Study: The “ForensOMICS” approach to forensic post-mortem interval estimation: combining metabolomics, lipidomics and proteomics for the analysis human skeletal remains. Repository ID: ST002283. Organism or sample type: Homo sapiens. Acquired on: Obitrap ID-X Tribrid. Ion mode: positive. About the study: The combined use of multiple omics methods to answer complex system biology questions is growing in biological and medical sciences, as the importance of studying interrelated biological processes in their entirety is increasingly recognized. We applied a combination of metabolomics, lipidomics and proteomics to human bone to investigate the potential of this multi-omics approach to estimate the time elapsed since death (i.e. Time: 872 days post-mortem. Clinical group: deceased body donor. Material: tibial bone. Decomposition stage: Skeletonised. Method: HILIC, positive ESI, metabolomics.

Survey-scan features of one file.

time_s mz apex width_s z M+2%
108 296.257 4.4e5 6 - -
108 392.316 4.1e5 4 - -
108 378.264 4.0e5 9 - -
108 422.290 3.6e5 6 - -
108 173.117 3.5e5 8 - -
108 413.308 3.4e5 12 - -
108 406.294 3.4e5 10 - -
108 654.455 3.3e5 7 - -
108 436.304 3.3e5 10 - -
108 334.237 3.1e5 9 - -
108 368.279 3.1e5 17 - -
108 521.346 3.1e5 5 - -
108 365.268 3.0e5 9 - -
108 446.326 3.0e5 5 - -
108 434.288 2.7e5 12 - -
108 435.346 2.6e5 6 - -
108 332.221 2.6e5 11 - -
108 253.215 2.5e5 4 - -
108 619.437 5.5e5 3 - -
108 451.341 5.5e5 11 - -
108 444.332 5.4e5 12 - -
108 500.357 5.3e5 10 - -
108 394.295 5.0e5 10 - -
108 213.148 4.8e5 8 - -
108 587.428 4.6e5 11 - -
108 281.238 4.3e5 5 - -
108 424.305 4.0e5 9 - -
108 644.455 3.7e5 5 - -
108 969.656 3.6e5 3 - -
108 442.352 3.6e5 9 - -
108 561.395 3.5e5 3 - -
108 498.378 3.3e5 7 - -
108 446.347 3.1e5 3 - -
108 298.273 3.1e5 5 - -
108 548.436 2.9e5 6 - -
108 472.362 2.8e5 4 - -
108 235.168 2.1e5 11 - -
109 660.505 3.8e5 6 - -
109 392.245 3.2e5 7 - -
109 458.347 2.5e5 3 - -
109 746.524 2.5e5 4 - -
109 470.383 5.5e5 11 - -
109 320.221 5.0e5 4 - -
109 724.510 3.9e5 6 - -
109 139.111 3.9e5 11 - -
109 411.310 3.4e5 9 - -
109 380.279 3.3e5 9 - -
109 456.368 3.3e5 13 - -
109 400.342 3.3e5 11 - -
109 540.388 3.0e5 13 - -
109 448.341 2.9e5 5 - -
109 486.341 2.9e5 5 - -
109 556.383 2.4e5 7 - -
109 420.309 2.3e5 6 - -
109 278.211 2.0e5 8 - -
110 284.221 5.5e5 7 - -
110 647.448 4.6e5 5 - -
110 951.726 4.2e5 7 - -
110 484.362 4.2e5 6 - -
110 462.321 3.8e5 7 - -
110 280.263 2.8e5 4 - -
110 463.341 2.7e5 9 - -
110 464.336 2.5e5 6 - -
110 423.310 2.4e5 3 - -
110 278.247 2.0e5 4 - -
110 453.416 5.5e5 6 - -
110 414.285 5.1e5 6 - -
110 185.117 5.1e5 6 - -
110 151.111 4.6e5 7 - -
110 359.221 4.4e5 17 - -
110 325.217 4.3e5 9 - -
110 394.260 4.2e5 7 - -
110 498.342 4.2e5 16 - -
110 716.550 3.6e5 5 - -
110 760.576 3.5e5 5 - -
110 293.221 3.5e5 4 - -
110 412.269 3.3e5 12 - -
110 408.274 3.3e5 7 - -
110 480.331 3.3e5 10 - -
110 410.269 3.2e5 6 - -
110 621.434 3.0e5 8 - -
110 477.357 2.9e5 9 - -
110 165.127 2.8e5 13 - -
110 426.284 2.7e5 10 - -
110 465.320 2.6e5 8 - -
110 193.158 2.2e5 8 - -
110 187.132 2.1e5 5 - -
110 357.207 2.1e5 6 - -
112 235.205 3.3e5 10 - -
112 580.929 2.9e5 2 - -
112 453.320 2.7e5 5 - -
112 336.309 2.2e5 3 - -
112 375.216 2.1e5 5 - -
112 265.179 2.1e5 7 - -
112 318.214 1.7e5 3 - -
112 474.862 4.8e5 5 - -
112 277.179 2.0e5 5 - -
113 228.195 4.3e5 5 - -
113 298.236 3.6e5 7 - -
113 460.847 2.8e5 6 - -
113 380.337 2.2e5 3 - -
113 804.601 2.1e5 4 - -
113 167.106 2.0e5 7 - -
113 732.545 5.4e5 3 - -
113 294.205 5.1e5 9 - -
113 226.143 4.7e5 4 - -
113 245.226 4.0e5 12 - -
113 249.184 3.9e5 13 - -
113 790.585 3.8e5 6 - -
113 276.203 3.7e5 12 - -
113 776.571 3.2e5 7 - -
113 370.258 3.0e5 11 - -
113 197.153 2.3e5 6 - -
113 329.214 2.1e5 3 - -
113 364.283 1.5e5 2 - -
114 496.876 5.5e5 4 2 -
114 254.211 2.6e5 4 - -
114 368.243 2.5e5 10 - -
114 207.174 2.5e5 5 - -
114 460.251 2.3e5 3 - -
114 563.429 1.8e5 3 - -
114 282.205 5.0e5 8 - -
114 482.860 3.6e5 6 - -
114 713.007 3.4e5 4 - -
114 414.357 3.2e5 2 - -
114 627.480 2.3e5 5 - -
115 540.901 5.4e5 3 2 -
115 396.347 2.7e5 4 - -
115 227.127 2.5e5 5 - -
116 504.873 5.3e5 6 - -
116 370.273 2.5e5 2 - -
116 435.309 2.2e5 7 - -
116 169.122 1.9e5 6 - -
116 181.158 1.9e5 6 - -
116 562.914 5.0e5 5 - -
116 345.227 5.0e5 6 - -
116 292.198 4.5e5 8 - -
116 455.336 4.5e5 6 - -
116 273.184 4.3e5 8 - -
116 256.190 4.1e5 5 - -
116 360.237 3.0e5 13 - -
116 492.878 2.9e5 5 - -
116 379.303 2.8e5 5 - -
116 281.238 2.8e5 9 - -
116 268.190 2.7e5 12 - -
116 257.174 2.6e5 8 - -
116 519.041 2.5e5 3 - -
116 376.284 2.4e5 5 - -
116 254.174 2.0e5 7 - -
116 412.342 1.9e5 2 - -
116 323.231 1.8e5 3 - -
116 267.158 1.8e5 5 - -
117 539.048 5.1e5 3 3 -
117 592.418 5.1e5 7 - -
117 526.886 4.3e5 6 - -
117 386.289 3.0e5 10 - -
117 430.315 3.0e5 5 - -
117 499.370 2.4e5 6 - -
117 554.057 5.2e5 5 - -
117 879.609 4.8e5 3 2 -
117 902.124 4.6e5 3 - -
117 524.373 4.2e5 4 3 -
117 548.899 4.2e5 3 - -
117 207.137 2.6e5 9 - -
117 620.450 2.3e5 5 - -
117 181.122 1.7e5 12 - -
118 821.567 5.5e5 3 2 -
118 621.768 4.6e5 5 3 -
118 593.086 4.5e5 4 - -
118 570.911 4.1e5 4 - -
118 844.082 3.6e5 4 - -
118 356.242 3.4e5 7 - -
118 332.279 3.2e5 11 - -
118 274.179 3.1e5 5 - -
118 470.347 2.5e5 4 - -
118 430.279 2.1e5 4 - -
118 297.225 2.1e5 3 - -
118 366.263 2.0e5 18 - -
118 252.203 2.0e5 10 - -
118 607.427 5.4e5 4 - -
118 521.383 5.3e5 2 - -
118 568.733 3.8e5 5 3 -
118 384.274 3.2e5 9 - -
118 255.158 2.5e5 5 - -
118 365.193 2.0e5 5 - -
118 252.159 1.9e5 7 - -
119 483.331 4.9e5 7 - -
119 310.209 4.7e5 10 - -
119 543.396 4.1e5 4 - -
119 924.137 4.0e5 4 - -
119 636.445 3.9e5 4 - -
119 330.226 3.6e5 6 - -
119 344.279 3.6e5 10 - -
119 364.284 3.0e5 7 - -
119 442.294 2.6e5 2 - -
119 442.336 2.5e5 13 - -
119 346.200 2.5e5 9 - -
119 239.148 2.4e5 8 - -
119 266.172 2.4e5 4 - -
119 262.224 1.5e5 5 - -
119 500.377 1.4e5 4 - -
119 592.924 4.6e5 4 - -
119 866.095 2.6e5 3 - -
119 328.190 1.8e5 3 - -
119 199.180 1.5e5 11 - -
120 469.314 1.7e5 7 - -
120 466.351 1.6e5 7 - -
120 448.341 5.5e5 3 1 -
120 614.936 4.7e5 4 - -
120 843.580 3.2e5 7 - -
120 270.206 2.8e5 10 - -
120 329.004 1.5e5 5 - -
121 565.409 5.0e5 3 2 -
121 356.248 5.0e5 4 - -
121 271.226 5.0e5 3 - -
121 343.284 4.7e5 4 - -
121 901.622 3.8e5 7 - -
121 380.240 3.7e5 6 - -
121 446.326 3.6e5 3 - -
121 326.377 3.4e5 4 - -
121 243.210 3.3e5 3 - -
121 278.174 3.2e5 10 - -
121 383.277 3.0e5 6 - -
121 352.248 2.6e5 11 - -
121 299.248 2.6e5 5 - -
121 353.287 2.2e5 8 - -
121 370.295 2.1e5 9 - -
121 597.749 1.6e5 3 - -
121 440.300 1.5e5 3 - -
122 694.992 4.7e5 4 - -
122 310.200 2.7e5 3 - -
122 209.153 2.6e5 11 - -
122 334.237 2.2e5 7 - -
122 227.164 1.9e5 4 - -
122 175.875 1.5e5 4 - -
122 680.481 1.8e5 4 - -
123 684.471 5.5e5 5 - -
123 401.288 5.5e5 5 - -
123 381.261 5.3e5 3 - -
123 330.205 4.7e5 4 - -
123 348.216 4.1e5 18 - -
123 458.310 3.7e5 2 - -
123 304.190 3.5e5 10 - -
123 608.459 3.5e5 9 - -
123 163.147 3.4e5 6 - -
123 739.017 3.4e5 3 - -
123 181.158 3.3e5 5 - -
123 673.983 3.2e5 4 - -
123 193.122 2.8e5 4 - -
123 265.179 2.7e5 8 - -
123 366.226 2.7e5 16 - -
124 717.005 5.5e5 4 2 -
124 680.978 4.0e5 3 - -
124 412.269 3.2e5 11 - -
124 323.184 1.8e5 3 - -
124 489.357 1.6e5 5 - -
124 341.268 2.3e5 6 - -
125 588.460 5.3e5 3 - -
125 223.168 5.2e5 10 - -
125 425.337 4.7e5 3 - -
125 177.127 4.6e5 13 - -
125 507.367 4.5e5 9 - -
125 332.250 4.4e5 8 - -
125 371.242 4.2e5 6 - -
125 221.153 4.1e5 6 - -
125 196.141 3.9e5 6 - -
125 396.274 3.7e5 5 - -
125 626.467 3.5e5 5 - -
125 783.559 3.2e5 3 - -
125 312.252 3.2e5 5 - -
125 761.541 3.0e5 3 - -
125 586.445 2.8e5 5 - -
125 513.699 2.8e5 4 - -
125 504.352 2.7e5 7 - -
125 329.246 2.4e5 4 - -
125 279.156 2.3e5 5 - -
125 426.284 2.0e5 4 - -
125 321.216 5.5e5 4 - -
125 665.458 5.4e5 8 - -
125 320.185 4.7e5 5 - -
125 435.285 4.0e5 3 - -
125 347.224 2.9e5 3 - -
125 408.310 2.8e5 8 - -
125 364.246 2.7e5 12 - -
125 432.279 2.5e5 5 - -
125 207.137 1.2e5 5 - -
126 147.116 2.7e5 8 - -
126 279.092 2.1e5 8 - -
126 125.096 1.2e5 5 - -
127 542.716 5.5e5 3 3 -
127 685.483 3.1e5 13 - -
127 719.501 2.9e5 4 2 -
127 528.039 5.3e5 4 3 -
127 339.227 3.5e5 4 - -
127 320.221 2.2e5 11 - -
128 557.391 5.3e5 3 3 -
128 374.290 5.2e5 9 - -
128 322.237 5.0e5 15 - -
128 437.336 4.6e5 3 - -
128 543.387 4.4e5 2 - -
128 280.190 4.3e5 6 - -
128 343.211 4.1e5 5 - -
128 364.211 3.4e5 7 - -
128 476.245 3.3e5 10 - -
128 435.321 3.3e5 2 - -
128 391.305 3.1e5 2 - -
128 195.122 3.1e5 19 - -
128 348.253 3.1e5 4 - -
128 242.174 2.9e5 6 - -
128 742.015 2.8e5 2 - -
128 464.336 2.6e5 4 - -
128 183.137 2.4e5 5 - -
128 262.179 2.4e5 4 - -
128 281.174 2.1e5 3 - -
128 337.211 2.1e5 4 - -
128 344.230 1.7e5 6 - -
128 572.066 4.7e5 4 3 -
128 179.142 4.2e5 7 - -
128 533.373 3.9e5 3 - -
128 411.321 3.2e5 3 - -
128 640.476 3.0e5 12 - -
129 123.116 4.5e5 4 - -
129 409.305 4.2e5 3 - -
129 444.310 2.9e5 4 - -
129 141.127 2.5e5 3 - -
129 209.153 2.5e5 5 - -
129 250.143 2.5e5 3 - -
129 442.294 1.7e5 5 - -
130 586.742 4.2e5 3 3 -
130 548.048 3.4e5 5 - -
130 396.310 2.8e5 7 - -
130 400.269 2.4e5 4 - -
130 266.174 1.7e5 4 - -
130 620.450 1.7e5 4 - -
130 289.179 1.5e5 4 - -
130 604.455 1.1e5 4 - -
130 268.190 5.3e5 2 - -
130 272.185 4.4e5 4 - -
130 601.417 4.0e5 4 3 -
130 332.221 3.6e5 6 - -
130 359.222 3.3e5 10 - -
130 334.200 3.2e5 6 - -
130 328.247 3.1e5 3 - -
130 382.222 2.6e5 3 - -
130 423.321 2.5e5 4 - -
130 573.068 2.2e5 3 - -
130 341.251 2.1e5 4 - -
130 273.169 1.9e5 4 - -
130 407.253 1.8e5 5 - -
131 330.226 5.4e5 5 - -
131 170.117 5.2e5 4 - -
131 267.195 4.5e5 4 - -
131 254.174 4.3e5 4 - -
131 171.101 4.2e5 4 - -
131 377.232 4.2e5 7 - -
131 273.184 4.1e5 5 - -
131 286.200 4.0e5 5 - -
131 237.148 3.9e5 9 - -
131 312.216 3.8e5 6 - -
131 301.200 3.6e5 4 - -
131 299.199 3.5e5 4 - -
131 394.294 3.2e5 10 - -
131 298.200 3.0e5 4 - -
131 318.227 2.9e5 4 - -
131 193.122 2.8e5 4 - -
131 259.205 2.6e5 12 - -
131 355.258 2.6e5 3 - -
131 288.216 2.6e5 4 - -
131 222.112 2.6e5 3 - -
131 133.101 2.5e5 14 - -
131 376.248 2.5e5 8 - -
131 388.305 2.4e5 4 - -
131 119.085 2.4e5 7 - -
131 375.216 2.4e5 6 - -
131 315.194 2.4e5 3 - -
131 336.215 2.3e5 7 - -
131 397.257 2.2e5 5 - -
131 378.263 2.1e5 3 - -
131 118.065 2.1e5 9 - -
131 498.342 2.0e5 6 - -
131 238.143 1.8e5 7 - -
131 296.184 1.8e5 11 - -
131 125.096 1.7e5 4 - -
131 807.554 1.7e5 5 - -
131 270.205 1.4e5 6 - -
131 257.189 1.3e5 8 - -
131 303.215 5.3e5 4 - -
131 433.280 3.5e5 6 - -
131 375.274 3.2e5 6 - -
131 416.300 2.8e5 6 - -
131 365.269 2.7e5 4 - -
131 328.210 2.5e5 4 - -
131 347.258 2.2e5 17 - -
131 310.200 2.2e5 4 - -
131 219.137 1.9e5 4 - -
131 386.253 1.5e5 8 - -
132 240.159 4.4e5 6 - -
132 224.127 4.3e5 3 - -
132 265.179 3.1e5 6 - -
132 283.189 5.3e5 6 - -
